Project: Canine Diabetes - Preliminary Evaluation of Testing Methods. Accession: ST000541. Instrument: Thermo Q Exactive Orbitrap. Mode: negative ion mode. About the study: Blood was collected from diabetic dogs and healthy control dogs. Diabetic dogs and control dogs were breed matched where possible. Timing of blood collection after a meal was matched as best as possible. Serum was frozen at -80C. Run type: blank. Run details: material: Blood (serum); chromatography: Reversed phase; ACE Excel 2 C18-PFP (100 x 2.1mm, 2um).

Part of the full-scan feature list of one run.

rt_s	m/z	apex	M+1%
47	210.9723	5.2e4	-
47	134.9433	3.3e4	-
47	377.0854	1.1e5	10
47	264.7808	5.9e4	-
47	272.8133	5.3e4	-
47	174.0884	5.3e4	-
47	392.8830	3.4e4	-
47	74.9613	2.5e5	-
47	144.8696	2.2e5	-
47	262.8635	1.5e5	-
47	222.8857	1.1e5	-
47	284.8458	1.1e5	-
47	228.8839	9.9e4	-
47	214.8532	9.3e4	-
47	262.7835	9.1e4	-
47	338.8640	5.9e4	-
47	128.9006	5.6e4	-
47	270.8156	5.3e4	-
47	218.8008	5.1e4	-
47	372.8981	4.0e4	-
47	216.8506	3.8e4	-
47	136.8774	3.2e4	-
48	264.8607	1.8e5	-
48	226.8874	1.3e5	-
48	316.8822	1.2e5	-
48	286.8426	1.2e5	-
48	118.9517	1.1e5	-
48	76.9584	1.0e5	-
48	212.8566	9.7e4	-
48	224.8825	8.5e4	-
48	318.8792	7.6e4	-
48	266.8581	5.4e4	-
48	288.8399	4.3e4	-
48	201.0161	4.0e4	-
48	229.9633	3.7e4	-
48	344.8008	3.4e4	-
48	132.9461	9.4e4	-
48	168.9287	9.1e4	-
48	222.8678	7.7e4	-
48	280.8260	7.0e4	-
48	214.9339	6.5e4	-
48	260.7870	5.3e4	-
48	160.9898	4.8e4	-
48	142.9497	4.6e4	-
48	212.8866	4.6e4	-
48	340.8614	4.4e4	-
48	202.8283	3.9e4	-
48	336.7877	3.8e4	-
48	158.9201	3.8e4	-
48	431.1043	3.6e4	-
48	120.9488	3.5e4	-
48	138.9209	3.4e4	-
48	338.7846	3.1e4	-
48	424.9198	3.0e5	11
48	206.9020	2.7e5	-
48	201.9685	2.5e5	-
48	128.9805	1.3e5	-
48	198.8882	1.1e5	-
48	126.9036	1.0e5	-
48	172.9702	8.0e4	-
48	130.9518	7.3e4	-
48	280.9057	7.2e4	-
48	220.7978	5.2e4	-
48	208.8991	4.8e4	-
48	127.8702	4.6e4	-
48	446.9010	4.4e4	-
48	168.9488	3.7e4	-
48	193.0134	3.2e4	-
48	126.9802	3.1e4	-
48	157.0366	2.2e5	-
48	202.9693	9.5e4	-
48	278.8288	8.3e4	-
48	138.9649	7.1e4	-
48	166.9328	4.3e4	-
48	214.8838	3.5e4	-
48	170.9257	3.3e4	-
48	536.8966	8.8e4	-
48	370.9009	8.3e4	-
48	358.9479	4.6e4	-
48	364.8833	3.7e4	-
48	140.9862	3.2e4	-
49	154.9282	1.3e5	-
49	340.9372	7.9e4	-
49	184.9703	7.4e4	-
49	211.9811	5.2e4	-
49	231.9552	4.8e4	-
49	156.9250	4.3e4	-
49	266.8759	3.4e4	-
49	140.9127	7.8e4	-
49	230.9755	5.5e4	-
49	274.8888	5.1e4	-
49	276.8326	3.7e4	-
49	100.9458	3.3e4	-
49	84.9507	2.6e5	-
49	89.0098	1.5e5	-
49	188.9072	3.6e4	-
49	213.8529	3.1e4	-
49	118.9922	3.1e4	-
49	252.9068	1.1e5	-
49	88.8991	8.5e4	-
